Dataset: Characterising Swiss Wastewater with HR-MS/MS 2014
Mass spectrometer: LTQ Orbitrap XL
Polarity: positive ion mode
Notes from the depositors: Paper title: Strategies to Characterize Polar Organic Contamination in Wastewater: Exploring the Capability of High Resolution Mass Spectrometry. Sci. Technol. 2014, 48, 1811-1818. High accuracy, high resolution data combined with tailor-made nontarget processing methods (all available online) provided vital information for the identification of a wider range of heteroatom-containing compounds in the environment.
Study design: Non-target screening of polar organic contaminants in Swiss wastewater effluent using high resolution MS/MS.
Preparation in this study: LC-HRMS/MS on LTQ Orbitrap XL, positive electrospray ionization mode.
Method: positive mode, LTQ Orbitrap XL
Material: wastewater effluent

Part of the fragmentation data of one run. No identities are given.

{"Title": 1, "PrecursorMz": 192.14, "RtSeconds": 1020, "Mz": [115.964, 118.912, 155.995, 159.959, 174.057, 174.845], "y": [3, 19, 14, 9, 100, 4]}

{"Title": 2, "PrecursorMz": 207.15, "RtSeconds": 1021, "Mz": [71.971, 72.949, 88.947, 129.066, 130.877, 134.871, 137.039, 143.070, 145.048, 146.925, 149.109, 150.987, 160.969, 165.035, 171.796, 174.885, 179.023, 188.938], "y": [21, 5, 33, 11, 8, 6, 8, 3, 10, 7, 6, 100, 6, 16, 4, 22, 5, 42]}

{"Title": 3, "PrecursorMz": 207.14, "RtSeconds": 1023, "Mz": [71.906, 72.956, 78.896, 88.935, 107.007, 119.008, 122.000, 128.909, 130.963, 133.008, 135.004, 139.082, 145.067, 146.997, 149.049, 150.926, 160.977, 162.835, 164.937, 174.879, 179.070, 189.049], "y": [16, 4, 4, 28, 5, 4, 4, 10, 16, 56, 11, 4, 45, 13, 3, 100, 11, 4, 20, 55, 4, 53]}

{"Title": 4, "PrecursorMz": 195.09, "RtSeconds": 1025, "Mz": [80.995, 106.939, 133.007, 134.898, 135.929, 137.878, 145.037, 149.101, 150.924, 152.117, 166.866, 177.075, 177.947], "y": [6, 9, 15, 5, 4, 100, 5, 22, 11, 4, 10, 87, 4]}

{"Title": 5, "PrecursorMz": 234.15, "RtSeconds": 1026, "Mz": [118.988, 147.981, 160.063, 175.036, 176.016, 186.952, 188.051, 192.045, 200.147, 206.137, 216.068, 216.982], "y": [3, 15, 5, 10, 6, 7, 12, 7, 4, 9, 9, 100]}

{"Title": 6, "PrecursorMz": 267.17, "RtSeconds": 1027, "Mz": [98.896, 118.891, 133.023, 154.873, 179.106, 189.238, 192.056, 194.117, 196.879, 204.871, 207.078, 209.104, 210.996, 221.075, 223.075, 230.917, 234.954, 236.941, 239.156, 249.076, 250.272, 250.938], "y": [15, 9, 8, 17, 14, 7, 7, 6, 7, 5, 14, 25, 36, 20, 11, 9, 41, 9, 10, 100, 16, 5]}

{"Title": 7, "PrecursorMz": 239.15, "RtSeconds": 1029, "Mz": [78.112, 90.922, 110.881, 119.028, 130.940, 132.926, 161.182, 163.035, 164.823, 170.988, 176.945, 179.182, 181.076, 182.064, 192.956, 195.035, 196.937, 203.029, 206.856, 209.046, 211.024, 220.936], "y": [7, 5, 8, 12, 10, 18, 5, 5, 4, 15, 12, 13, 10, 47, 26, 38, 8, 7, 52, 10, 7, 100]}

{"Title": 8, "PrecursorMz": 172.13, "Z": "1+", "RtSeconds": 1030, "Mz": [71.921, 89.003, 90.005, 111.971, 125.844, 128.040, 139.846, 154.093, 154.935], "y": [6, 10, 4, 4, 6, 13, 100, 25, 20]}

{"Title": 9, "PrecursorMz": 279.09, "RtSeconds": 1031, "Mz": [148.855, 200.928, 204.817, 223.056, 233.117, 246.897, 261.109], "y": [45, 100, 56, 5, 6, 40, 11]}

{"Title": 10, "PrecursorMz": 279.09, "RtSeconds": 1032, "Mz": [84.954, 116.979, 149.023, 201.046, 247.074, 261.948, 273.874, 279.093], "y": [4, 4, 100, 4, 11, 3, 3, 30]}

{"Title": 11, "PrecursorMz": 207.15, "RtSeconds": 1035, "Mz": [71.919, 73.033, 88.907, 91.022, 109.075, 117.031, 129.096, 130.989, 132.998, 135.055, 137.008, 145.101, 147.022, 150.922, 160.926, 162.997, 164.969, 173.980, 174.848, 179.029, 188.926, 190.930], "y": [15, 10, 56, 3, 4, 6, 9, 10, 50, 5, 7, 43, 4, 100, 6, 5, 11, 6, 37, 9, 53, 5]}

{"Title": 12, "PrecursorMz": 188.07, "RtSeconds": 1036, "Mz": [88.043, 101.064, 121.883, 125.966, 142.946, 145.916, 155.987, 160.011, 170.055, 170.971], "y": [12, 9, 4, 6, 6, 100, 18, 16, 62, 29]}

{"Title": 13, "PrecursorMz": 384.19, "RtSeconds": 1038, "Mz": [177.030, 223.030, 227.058, 240.964, 260.226, 272.076, 278.976, 303.670, 328.290, 338.044, 338.828, 349.162, 352.145, 355.440, 362.740, 366.294, 366.927, 375.183], "y": [5, 17, 12, 100, 5, 11, 3, 5, 4, 7, 4, 6, 14, 5, 6, 7, 6, 7]}

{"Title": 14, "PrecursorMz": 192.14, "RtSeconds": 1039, "Mz": [98.071, 115.879, 118.862, 156.030, 173.974, 175.092], "y": [3, 3, 22, 17, 100, 4]}

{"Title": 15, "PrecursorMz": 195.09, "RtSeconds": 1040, "Mz": [89.011, 107.085, 108.965, 121.031, 124.136, 131.003, 133.046, 134.919, 137.918, 139.035, 148.976, 152.921, 162.817, 166.926, 176.972, 178.033], "y": [16, 4, 4, 5, 4, 3, 9, 11, 63, 5, 12, 8, 100, 10, 44, 7]}

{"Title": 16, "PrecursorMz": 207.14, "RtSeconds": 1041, "Mz": [72.061, 72.893, 88.923, 117.059, 122.944, 129.070, 130.972, 132.991, 142.999, 144.971, 147.035, 149.015, 151.063, 161.060, 161.909, 165.064, 174.785, 178.992, 188.969, 190.128, 192.986], "y": [14, 4, 33, 4, 3, 11, 15, 75, 3, 29, 7, 5, 100, 7, 5, 15, 19, 8, 78, 11, 5]}

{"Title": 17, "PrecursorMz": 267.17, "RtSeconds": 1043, "Mz": [132.889, 149.077, 154.959, 179.148, 182.115, 190.034, 191.008, 193.169, 195.065, 204.999, 207.976, 208.753, 211.042, 213.038, 221.027, 223.043, 225.013, 230.948, 234.951, 249.116, 249.951, 250.769], "y": [10, 6, 13, 10, 11, 7, 19, 7, 7, 7, 13, 7, 75, 8, 22, 6, 22, 14, 39, 100, 5, 20]}

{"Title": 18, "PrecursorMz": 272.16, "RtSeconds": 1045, "Mz": [110.120, 122.883, 127.969, 133.126, 161.970, 174.033, 177.036, 199.043, 201.112, 202.040, 207.051, 213.949, 214.787, 216.116, 227.096, 230.039, 235.957, 236.949, 240.030, 244.170, 254.053, 255.094], "y": [8, 6, 21, 3, 5, 6, 7, 85, 5, 7, 6, 5, 31, 5, 10, 8, 5, 5, 15, 84, 100, 35]}

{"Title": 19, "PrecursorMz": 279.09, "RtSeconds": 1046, "Mz": [148.887, 200.944, 204.765, 233.013, 246.944, 261.052], "y": [46, 100, 51, 3, 32, 11]}

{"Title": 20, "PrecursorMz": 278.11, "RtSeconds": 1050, "Mz": [123.026, 174.113, 201.031, 205.886, 207.897, 210.042, 222.074, 222.884, 224.964, 232.055, 233.923, 236.068, 245.783, 248.977, 250.045, 250.964, 253.866, 260.099, 260.955, 263.106], "y": [8, 8, 13, 7, 19, 79, 19, 7, 5, 25, 16, 14, 57, 31, 19, 5, 6, 100, 9, 7]}

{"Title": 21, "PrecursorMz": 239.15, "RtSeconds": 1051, "Mz": [71.922, 77.955, 90.916, 101.075, 126.100, 151.049, 165.970, 171.101, 176.913, 177.849, 178.978, 182.047, 192.149, 192.983, 193.894, 194.968, 196.945, 202.229, 203.120, 206.873, 209.039, 221.091], "y": [8, 9, 6, 6, 7, 17, 10, 6, 6, 7, 17, 100, 7, 19, 8, 44, 12, 6, 11, 55, 17, 82]}

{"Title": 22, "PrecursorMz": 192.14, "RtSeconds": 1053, "Mz": [118.848, 156.037, 159.868, 174.005, 174.883], "y": [13, 12, 10, 100, 6]}

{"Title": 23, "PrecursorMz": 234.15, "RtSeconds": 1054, "Mz": [116.910, 119.006, 119.986, 133.910, 145.956, 147.994, 155.156, 173.981, 174.910, 176.069, 178.037, 187.970, 191.089, 201.985, 203.956, 205.971, 216.042, 217.049, 217.956], "y": [4, 4, 4, 4, 9, 26, 4, 7, 9, 17, 5, 36, 5, 15, 7, 22, 31, 100, 12]}

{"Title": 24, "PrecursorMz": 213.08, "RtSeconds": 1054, "Mz": [73.037, 78.047, 108.987, 121.916, 128.826, 138.957, 140.956, 152.929, 162.795, 166.873, 169.958, 171.052, 176.910, 181.019, 185.016, 195.054], "y": [3, 11, 3, 4, 4, 7, 12, 7, 3, 4, 3, 17, 8, 15, 100, 33]}

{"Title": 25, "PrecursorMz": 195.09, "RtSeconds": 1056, "Mz": [89.057, 106.970, 123.931, 132.992, 134.932, 137.883, 149.065, 151.054, 162.887, 166.978, 168.088, 176.971], "y": [4, 3, 3, 13, 9, 51, 13, 4, 100, 9, 4, 44]}

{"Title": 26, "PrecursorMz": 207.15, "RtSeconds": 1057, "Mz": [71.996, 73.041, 88.925, 91.082, 117.012, 121.127, 130.982, 132.976, 137.029, 144.929, 147.019, 149.185, 150.929, 161.000, 162.981, 165.028, 178.962, 189.070, 192.174], "y": [11, 6, 27, 3, 4, 3, 13, 38, 7, 32, 4, 6, 100, 11, 7, 10, 4, 38, 3]}

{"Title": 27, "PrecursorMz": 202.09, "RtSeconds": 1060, "Mz": [123.878, 125.043, 129.057, 131.887, 145.970, 160.054, 169.957, 173.989, 184.021, 184.995], "y": [12, 5, 3, 9, 100, 8, 63, 16, 20, 26]}

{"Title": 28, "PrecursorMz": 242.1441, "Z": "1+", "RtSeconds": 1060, "Mz": [112.111, 141.841, 158.011, 163.160, 164.808, 167.117, 168.019, 171.131, 182.202, 184.910, 186.065, 197.140, 197.939, 200.014, 205.913, 207.090, 209.935, 212.166, 213.882, 223.999, 224.948, 227.785], "y": [7, 13, 21, 7, 4, 6, 13, 4, 5, 7, 100, 7, 37, 95, 6, 19, 24, 6, 6, 100, 38, 3]}

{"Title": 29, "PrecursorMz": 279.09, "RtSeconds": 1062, "Mz": [148.954, 200.882, 204.119, 204.852, 221.005, 223.023, 233.010, 246.984, 261.047], "y": [59, 100, 4, 84, 3, 5, 5, 34, 16]}

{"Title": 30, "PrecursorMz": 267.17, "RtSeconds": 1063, "Mz": [98.915, 132.966, 151.154, 154.952, 166.984, 182.913, 189.034, 192.954, 196.995, 202.951, 206.974, 208.133, 210.945, 221.049, 223.069, 231.080, 234.974, 237.190, 249.004, 249.953, 250.854, 252.099], "y": [17, 11, 10, 9, 10, 12, 9, 3, 5, 5, 10, 6, 57, 18, 6, 7, 38, 6, 100, 4, 11, 12]}

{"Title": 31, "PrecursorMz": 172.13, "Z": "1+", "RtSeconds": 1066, "Mz": [88.100, 88.902, 89.885, 99.947, 108.863, 122.946, 125.934, 127.921, 142.000, 144.084, 153.932, 154.974, 157.914], "y": [13, 49, 25, 4, 4, 5, 10, 21, 6, 16, 70, 100, 8]}

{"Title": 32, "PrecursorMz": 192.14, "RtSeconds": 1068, "Mz": [116.055, 118.974, 156.055, 159.832, 174.018, 174.989], "y": [5, 18, 17, 8, 100, 4]}

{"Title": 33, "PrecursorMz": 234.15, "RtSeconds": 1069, "Mz": [133.999, 145.976, 147.996, 160.055, 173.951, 175.013, 178.012, 188.139, 192.131, 193.077, 201.955, 206.152, 215.929, 216.993, 219.059], "y": [5, 8, 13, 6, 8, 7, 4, 10, 6, 3, 7, 7, 11, 100, 5]}

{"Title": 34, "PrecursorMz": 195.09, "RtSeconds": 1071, "Mz": [78.989, 80.887, 82.909, 88.974, 118.860, 124.871, 127.169, 132.988, 134.914, 135.928, 136.937, 137.858, 138.994, 149.064, 150.936, 167.119, 177.094, 178.035, 180.813], "y": [4, 5, 4, 8, 4, 7, 5, 26, 11, 5, 11, 100, 5, 16, 7, 5, 74, 4, 4]}

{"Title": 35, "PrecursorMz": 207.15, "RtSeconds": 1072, "Mz": [71.933, 72.932, 88.871, 100.876, 104.975, 108.984, 116.975, 128.935, 130.960, 132.888, 137.071, 145.053, 147.020, 148.887, 150.925, 161.055, 165.033, 173.889, 174.901, 178.995, 188.992, 189.934], "y": [12, 8, 40, 6, 7, 8, 7, 10, 9, 90, 7, 37, 8, 9, 100, 10, 13, 7, 40, 12, 49, 6]}

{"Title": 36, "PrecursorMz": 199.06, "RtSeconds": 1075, "Mz": [72.032, 84.894, 94.948, 108.931, 110.986, 112.843, 119.115, 125.029, 125.906, 135.058, 138.927, 140.134, 142.833, 152.945, 154.834, 155.882, 156.964, 163.085, 166.912, 168.917, 170.998, 180.979], "y": [11, 25, 5, 6, 14, 8, 5, 27, 100, 13, 10, 5, 9, 10, 56, 6, 26, 14, 51, 9, 24, 58]}

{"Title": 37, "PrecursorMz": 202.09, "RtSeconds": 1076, "Mz": [113.083, 124.007, 127.049, 129.985, 142.104, 145.044, 156.204, 158.993, 166.007, 169.929, 173.957, 184.073, 184.922], "y": [4, 13, 17, 17, 15, 6, 8, 20, 10, 100, 35, 39, 72]}

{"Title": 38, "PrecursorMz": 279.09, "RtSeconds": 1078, "Mz": [148.884, 200.888, 204.234, 204.844, 223.026, 233.142, 246.956, 260.893], "y": [70, 97, 4, 100, 3, 3, 38, 9]}

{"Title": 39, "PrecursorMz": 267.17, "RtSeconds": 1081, "Mz": [98.951, 119.067, 129.042, 133.109, 153.118, 154.912, 173.000, 177.101, 183.114, 188.922, 190.067, 193.019, 197.062, 207.094, 210.991, 220.890, 225.214, 231.120, 232.953, 235.031, 248.973, 250.059], "y": [31, 11, 14, 21, 30, 11, 19, 15, 29, 16, 24, 23, 23, 11, 67, 41, 32, 14, 13, 100, 87, 11]}

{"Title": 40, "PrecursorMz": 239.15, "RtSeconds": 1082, "Mz": [71.975, 89.022, 90.986, 104.939, 132.867, 135.064, 136.920, 142.894, 156.996, 163.204, 170.951, 179.010, 181.967, 183.061, 184.978, 192.961, 195.024, 197.052, 202.959, 206.981, 221.098, 222.031], "y": [9, 5, 17, 5, 13, 9, 5, 7, 7, 5, 10, 7, 82, 14, 5, 30, 26, 26, 9, 100, 84, 8]}

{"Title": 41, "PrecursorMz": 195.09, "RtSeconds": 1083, "Mz": [88.910, 97.001, 106.912, 125.064, 130.900, 132.993, 134.987, 137.925, 138.908, 148.972, 151.102, 162.814, 167.146, 175.004, 176.983], "y": [5, 5, 3, 6, 7, 12, 9, 72, 6, 15, 8, 100, 5, 4, 48]}

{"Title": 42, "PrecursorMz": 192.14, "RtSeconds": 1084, "Mz": [115.896, 118.935, 156.040, 159.899, 163.957, 173.962, 174.943], "y": [3, 18, 11, 17, 4, 100, 4]}

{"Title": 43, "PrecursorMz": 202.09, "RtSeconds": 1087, "Mz": [102.029, 131.835, 142.038, 145.889, 156.034, 159.980, 166.041, 169.983, 174.046, 183.835, 185.031], "y": [10, 9, 6, 100, 7, 7, 3, 22, 5, 31, 45]}

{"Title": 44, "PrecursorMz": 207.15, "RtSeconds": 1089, "Mz": [71.979, 72.949, 88.952, 90.954, 106.926, 128.986, 130.960, 131.894, 133.038, 139.106, 144.980, 147.040, 148.936, 150.929, 161.080, 162.885, 165.006, 179.003, 188.998, 192.157], "y": [11, 8, 32, 9, 6, 3, 9, 3, 70, 5, 29, 9, 5, 100, 13, 4, 25, 10, 60, 4]}

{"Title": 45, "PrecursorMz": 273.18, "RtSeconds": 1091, "Mz": [188.982, 199.191, 204.788, 211.087, 214.875, 227.062, 229.001, 240.895, 255.103], "y": [11, 9, 18, 7, 19, 11, 4, 35, 100]}

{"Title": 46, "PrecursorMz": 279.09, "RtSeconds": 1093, "Mz": [148.841, 172.946, 200.935, 204.763, 218.985, 223.071, 233.046, 246.943, 261.097], "y": [67, 3, 82, 100, 4, 5, 5, 33, 14]}

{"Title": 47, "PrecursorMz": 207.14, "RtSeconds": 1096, "Mz": [71.973, 88.912, 107.020, 123.048, 129.015, 130.983, 131.969, 133.005, 137.062, 142.971, 144.991, 146.893, 149.031, 150.892, 161.081, 162.799, 165.079, 173.854, 174.935, 178.939, 188.917, 192.972], "y": [13, 19, 4, 6, 6, 9, 6, 66, 4, 6, 36, 5, 9, 100, 10, 9, 22, 10, 49, 6, 46, 10]}

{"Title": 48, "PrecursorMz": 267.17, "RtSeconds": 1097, "Mz": [98.900, 123.129, 151.033, 152.875, 154.891, 156.985, 164.077, 188.876, 190.149, 190.966, 192.998, 196.146, 202.818, 208.070, 210.978, 221.035, 223.029, 231.185, 235.008, 236.920, 239.022, 248.880], "y": [22, 7, 8, 12, 18, 11, 8, 7, 12, 19, 10, 6, 7, 9, 56, 20, 8, 19, 43, 18, 10, 100]}

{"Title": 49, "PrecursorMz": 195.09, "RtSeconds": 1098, "Mz": [89.012, 132.971, 137.948, 149.093, 162.801, 166.890, 176.921], "y": [8, 8, 39, 5, 100, 8, 24]}

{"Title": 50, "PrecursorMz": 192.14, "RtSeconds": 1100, "Mz": [118.899, 156.069, 159.926, 174.004, 174.875], "y": [20, 16, 14, 100, 6]}

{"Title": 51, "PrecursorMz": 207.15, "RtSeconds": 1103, "Mz": [71.986, 72.932, 88.971, 100.962, 117.100, 129.034, 130.878, 132.160, 132.960, 134.929, 136.966, 145.013, 150.958, 160.922, 161.905, 162.966, 165.049, 174.885, 176.991, 189.043, 191.949], "y": [8, 5, 23, 4, 3, 10, 10, 4, 46, 6, 6, 22, 100, 4, 4, 9, 16, 35, 4, 30, 5]}

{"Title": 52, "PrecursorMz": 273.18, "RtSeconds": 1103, "Mz": [90.888, 189.051, 198.976, 204.899, 213.086, 214.929, 227.087, 240.998, 245.161, 254.996], "y": [7, 6, 17, 20, 3, 12, 9, 18, 4, 100]}

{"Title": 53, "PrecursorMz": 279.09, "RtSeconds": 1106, "Mz": [200.890, 203.904, 204.798, 222.982, 232.980, 247.029, 260.971], "y": [74, 3, 100, 6, 11, 33, 8]}

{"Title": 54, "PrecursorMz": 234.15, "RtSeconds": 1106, "Mz": [148.041, 160.001, 163.998, 176.127, 178.164, 188.102, 202.017, 206.003, 216.276, 217.006], "y": [10, 3, 3, 3, 5, 11, 7, 5, 13, 100]}

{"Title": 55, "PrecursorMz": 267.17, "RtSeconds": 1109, "Mz": [94.917, 98.907, 118.940, 144.990, 154.906, 157.066, 161.121, 177.006, 181.917, 189.887, 203.977, 205.139, 210.864, 221.049, 225.131, 231.062, 234.911, 237.052, 238.856, 249.002, 249.797, 251.201], "y": [5, 15, 11, 5, 14, 5, 9, 5, 6, 6, 7, 7, 34, 27, 17, 24, 53, 14, 6, 100, 13, 6]}

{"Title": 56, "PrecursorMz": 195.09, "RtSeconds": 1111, "Mz": [80.952, 88.871, 130.995, 132.928, 135.883, 137.921, 138.869, 149.126, 151.026, 153.002, 159.070, 166.918, 177.050], "y": [4, 5, 5, 12, 5, 100, 3, 10, 8, 3, 3, 11, 83]}

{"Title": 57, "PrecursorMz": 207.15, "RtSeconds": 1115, "Mz": [71.958, 88.901, 117.008, 119.027, 122.869, 129.071, 130.975, 132.926, 144.930, 147.041, 148.948, 150.961, 161.044, 161.969, 163.072, 164.969, 174.815, 188.987], "y": [12, 36, 4, 5, 3, 8, 9, 33, 20, 7, 6, 100, 5, 5, 8, 25, 32, 37]}

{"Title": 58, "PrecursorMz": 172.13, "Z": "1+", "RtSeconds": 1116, "Mz": [71.979, 89.027, 90.053, 139.836, 144.046, 153.961, 155.015, 157.923], "y": [5, 15, 12, 100, 4, 14, 23, 5]}

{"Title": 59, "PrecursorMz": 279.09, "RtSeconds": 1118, "Mz": [148.888, 200.956, 204.098, 204.829, 219.039, 233.104, 246.929, 261.080], "y": [54, 92, 4, 100, 5, 6, 37, 12]}

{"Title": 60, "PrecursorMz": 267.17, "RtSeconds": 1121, "Mz": [98.993, 110.988, 150.976, 154.899, 161.038, 165.014, 183.011, 191.083, 193.001, 202.885, 205.060, 207.096, 209.053, 210.852, 219.008, 221.020, 231.125, 234.985, 237.086, 239.021, 249.009, 250.937], "y": [12, 7, 6, 21, 7, 14, 12, 17, 9, 9, 9, 12, 10, 57, 6, 27, 11, 25, 8, 7, 100, 12]}

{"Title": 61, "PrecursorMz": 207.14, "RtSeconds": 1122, "Mz": [71.915, 72.965, 88.909, 90.878, 100.903, 107.020, 117.071, 119.006, 122.850, 129.111, 131.104, 132.906, 145.058, 146.951, 150.975, 161.061, 165.102, 173.945, 174.852, 179.093, 189.000], "y": [15, 8, 24, 3, 8, 3, 4, 8, 4, 12, 5, 50, 67, 5, 100, 22, 29, 6, 27, 6, 57]}

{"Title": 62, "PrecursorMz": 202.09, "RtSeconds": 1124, "Mz": [101.978, 121.045, 123.072, 141.937, 142.981, 145.943, 156.930, 160.088, 169.866, 173.975, 175.063, 183.942, 185.041], "y": [6, 4, 5, 9, 5, 100, 7, 4, 42, 13, 3, 30, 13]}

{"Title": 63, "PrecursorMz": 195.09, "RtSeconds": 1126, "Mz": [88.909, 99.061, 108.931, 130.889, 132.967, 137.897, 148.917, 152.072, 153.113, 167.145, 177.003], "y": [24, 5, 5, 5, 13, 100, 19, 4, 4, 5, 74]}
